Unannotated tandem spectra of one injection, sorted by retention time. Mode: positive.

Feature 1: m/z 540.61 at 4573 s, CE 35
(534.68, 100);(522.85, 9);(326.89, 7);(536.21, 3);(525.31, 2);(540.96, 1);(509.51, 1);(491.10, 1);(522.22, 1)

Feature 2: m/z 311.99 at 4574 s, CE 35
(311.66, 100);(293.73, 1);(253.79, 1);(301.05, 1);(294.79, 1);(284.05, 1);(270.17, 1);(270.89, 1);(282.92, 1);(265.79, 1);(251.99, 1);(303.78, 1);(151.84, 1)

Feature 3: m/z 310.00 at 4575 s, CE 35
(309.62, 100);(267.73, 1);(272.96, 1);(232.27, 1);(281.87, 1);(292.83, 1);(162.91, 1);(263.91, 1);(250.86, 1);(191.80, 1)

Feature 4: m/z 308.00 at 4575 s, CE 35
(307.66, 100);(289.75, 1);(279.79, 1);(272.22, 1);(247.76, 1);(277.91, 1);(290.85, 1);(266.31, 1);(304.29, 1);(285.06, 1);(94.93, 1);(221.92, 1)

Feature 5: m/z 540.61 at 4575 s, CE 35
(534.69, 100);(522.76, 7);(535.54, 6);(326.86, 6);(536.62, 2);(509.28, 2);(523.74, 2);(540.94, 2);(525.32, 1);(490.99, 1)

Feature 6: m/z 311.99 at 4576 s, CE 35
(311.61, 100);(293.85, 1);(270.80, 1);(303.15, 1);(294.94, 1);(290.19, 1);(283.98, 1);(299.83, 1);(254.72, 1);(237.75, 1);(253.72, 1);(301.81, 1);(198.93, 1);(260.75, 1);(243.00, 1);(265.93, 1)

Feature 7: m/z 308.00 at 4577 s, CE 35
(307.66, 100);(265.73, 1);(279.81, 1);(280.82, 1);(261.91, 1);(222.82, 1);(224.90, 1);(287.83, 1)

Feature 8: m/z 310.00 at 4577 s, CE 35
(291.80, 100);(268.79, 93);(273.81, 22);(282.19, 19);(290.92, 15);(150.95, 11);(282.93, 9);(124.89, 7)

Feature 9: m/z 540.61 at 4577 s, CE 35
(534.66, 100);(522.80, 9);(326.85, 6);(536.43, 2);(490.91, 1);(525.21, 1);(509.23, 1)

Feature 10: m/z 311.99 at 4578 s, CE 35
(311.63, 100);(293.98, 1);(302.77, 1);(291.03, 1);(288.73, 1);(283.73, 1);(251.76, 1);(153.97, 1);(98.89, 1);(100.93, 1)

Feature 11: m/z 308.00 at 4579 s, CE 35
(307.62, 100);(266.72, 1);(279.80, 1);(296.34, 1);(289.80, 1);(291.13, 1);(263.83, 1);(272.98, 1);(140.96, 1)

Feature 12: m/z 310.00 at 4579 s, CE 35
(309.61, 100);(291.79, 1);(190.19, 1);(263.95, 1);(292.78, 1);(281.73, 1);(231.93, 1);(193.92, 1);(240.04, 1);(266.09, 1);(265.16, 1);(250.76, 1);(211.99, 1);(249.85, 1)

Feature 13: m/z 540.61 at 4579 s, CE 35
(534.70, 100);(522.85, 9);(326.85, 6);(535.97, 2);(525.30, 2);(491.11, 2);(536.98, 1);(509.33, 1);(540.93, 1);(532.88, 1)

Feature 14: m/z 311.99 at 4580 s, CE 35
(311.65, 100);(294.90, 1);(250.74, 1);(300.03, 1);(254.82, 1);(165.87, 1);(284.28, 1);(164.98, 1)

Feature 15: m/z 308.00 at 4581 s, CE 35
(307.67, 100)

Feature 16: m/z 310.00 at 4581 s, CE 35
(309.61, 100);(291.86, 1);(268.71, 1);(293.11, 1);(273.91, 1);(282.70, 1);(210.16, 1);(289.69, 1);(249.81, 1);(301.29, 1)

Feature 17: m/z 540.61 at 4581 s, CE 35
(534.67, 100);(326.80, 7);(522.89, 6);(536.31, 2);(522.24, 2);(525.22, 2);(491.04, 2);(509.30, 1);(540.87, 1)

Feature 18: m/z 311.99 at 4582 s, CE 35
(293.95, 100);(194.89, 32);(294.83, 31);(270.71, 29);(291.89, 17);(284.84, 12);(253.84, 11);(129.96, 7);(137.90, 6);(252.81, 5);(266.25, 4);(309.78, 4);(276.26, 4);(155.12, 3);(212.05, 3)

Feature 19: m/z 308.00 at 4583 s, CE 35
(307.61, 100);(289.83, 1);(239.78, 1);(279.16, 1);(267.83, 1);(280.92, 1);(285.02, 1);(279.76, 1);(178.93, 1)

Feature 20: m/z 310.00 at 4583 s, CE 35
(309.61, 100);(267.71, 1);(281.76, 1);(291.80, 1);(289.94, 1);(219.99, 1);(292.72, 1);(207.77, 1);(250.04, 1);(283.85, 1)

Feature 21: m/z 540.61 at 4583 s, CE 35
(534.68, 100);(522.73, 10);(326.85, 8);(525.34, 2);(536.21, 2);(490.98, 1);(540.96, 1)

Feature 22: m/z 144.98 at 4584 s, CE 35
(144.53, 100)

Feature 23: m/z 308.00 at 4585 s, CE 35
(307.63, 100);(289.70, 1);(201.78, 1);(261.78, 1);(279.92, 1);(287.06, 1);(163.90, 1);(263.23, 1);(267.74, 1);(230.78, 1);(280.75, 1)

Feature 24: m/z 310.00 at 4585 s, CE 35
(309.64, 100);(267.70, 1);(266.77, 1);(289.05, 1);(252.07, 1);(116.84, 1);(223.95, 1);(236.00, 1);(291.90, 1);(291.30, 1);(286.85, 1);(227.09, 1);(192.87, 1);(289.97, 1);(239.01, 1)

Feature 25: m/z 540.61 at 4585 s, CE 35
(534.77, 100);(522.81, 7);(326.83, 6);(525.23, 2);(536.79, 1);(532.88, 1)

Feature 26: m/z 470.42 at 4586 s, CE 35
(269.87, 100);(452.18, 6);(297.93, 4);(287.92, 2)

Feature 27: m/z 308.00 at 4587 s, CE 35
(307.61, 100);(279.82, 1);(211.00, 1);(140.88, 1);(289.83, 1);(296.30, 1);(286.98, 1);(290.76, 1);(207.90, 1);(262.82, 1)

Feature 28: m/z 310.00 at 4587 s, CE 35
(309.64, 100);(281.82, 1);(279.95, 1);(282.78, 1);(292.01, 1);(289.28, 1);(249.77, 1);(297.90, 1);(94.87, 1);(290.87, 1);(221.82, 1);(203.95, 1);(263.87, 1)

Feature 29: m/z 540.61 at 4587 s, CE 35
(534.67, 100);(522.78, 10);(326.82, 6);(509.42, 2);(491.02, 2);(525.16, 1)

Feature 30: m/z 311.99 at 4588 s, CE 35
(311.63, 100);(293.87, 1);(294.80, 1);(309.88, 1);(267.84, 1);(185.99, 1);(223.83, 1);(276.12, 1);(277.06, 1);(291.69, 1);(213.75, 1);(251.90, 1);(125.87, 1);(128.17, 1);(252.81, 1)

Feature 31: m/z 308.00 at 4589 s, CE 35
(307.60, 100);(306.25, 1);(290.00, 1);(272.93, 1);(290.70, 1);(247.72, 1)

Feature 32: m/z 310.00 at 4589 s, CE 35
(291.73, 100);(281.91, 18);(289.13, 13);(292.80, 12);(110.85, 6);(265.81, 3);(282.72, 3);(221.28, 2)

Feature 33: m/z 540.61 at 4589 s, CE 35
(534.66, 100);(522.78, 9);(326.90, 7);(535.70, 7);(537.09, 2);(525.48, 2);(523.82, 1);(491.09, 1);(540.94, 1)

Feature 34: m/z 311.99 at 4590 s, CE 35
(311.64, 100);(293.74, 1);(270.74, 1);(301.74, 1);(254.99, 1);(294.90, 1);(296.74, 1);(288.23, 1);(292.83, 1);(195.92, 1);(251.80, 1);(143.84, 1)

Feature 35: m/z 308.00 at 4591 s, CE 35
(307.63, 100);(289.77, 1);(290.83, 1);(279.93, 1);(194.83, 1);(188.96, 1);(272.30, 1);(249.95, 1);(291.94, 1);(240.02, 1);(245.98, 1)

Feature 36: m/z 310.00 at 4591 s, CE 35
(309.61, 100);(291.85, 1);(300.74, 1);(268.74, 1);(249.88, 1);(282.90, 1);(283.95, 1)

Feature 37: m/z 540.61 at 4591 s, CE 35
(534.67, 100);(522.86, 9);(326.86, 5);(525.25, 2);(509.35, 2);(536.74, 2);(490.97, 1);(540.95, 1);(523.84, 1);(522.15, 1)

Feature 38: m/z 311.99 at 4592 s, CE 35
(311.62, 100);(293.76, 1);(294.88, 1);(275.92, 1);(282.93, 1);(304.92, 1);(265.95, 1);(291.74, 1);(284.84, 1);(290.32, 1);(283.89, 1);(271.79, 1)

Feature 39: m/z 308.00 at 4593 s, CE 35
(307.66, 100);(265.71, 1)

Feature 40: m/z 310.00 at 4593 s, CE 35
(291.88, 100);(281.76, 68);(300.86, 49);(291.26, 43);(289.80, 42);(164.82, 30);(248.09, 30);(252.81, 12);(306.76, 11);(249.20, 9)

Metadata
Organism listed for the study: Solanum lycopersicum
Mass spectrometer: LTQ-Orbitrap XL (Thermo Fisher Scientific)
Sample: organism: Solanum lycopersicum; tissue: fruit; dev stage: stage 3 fruit
Data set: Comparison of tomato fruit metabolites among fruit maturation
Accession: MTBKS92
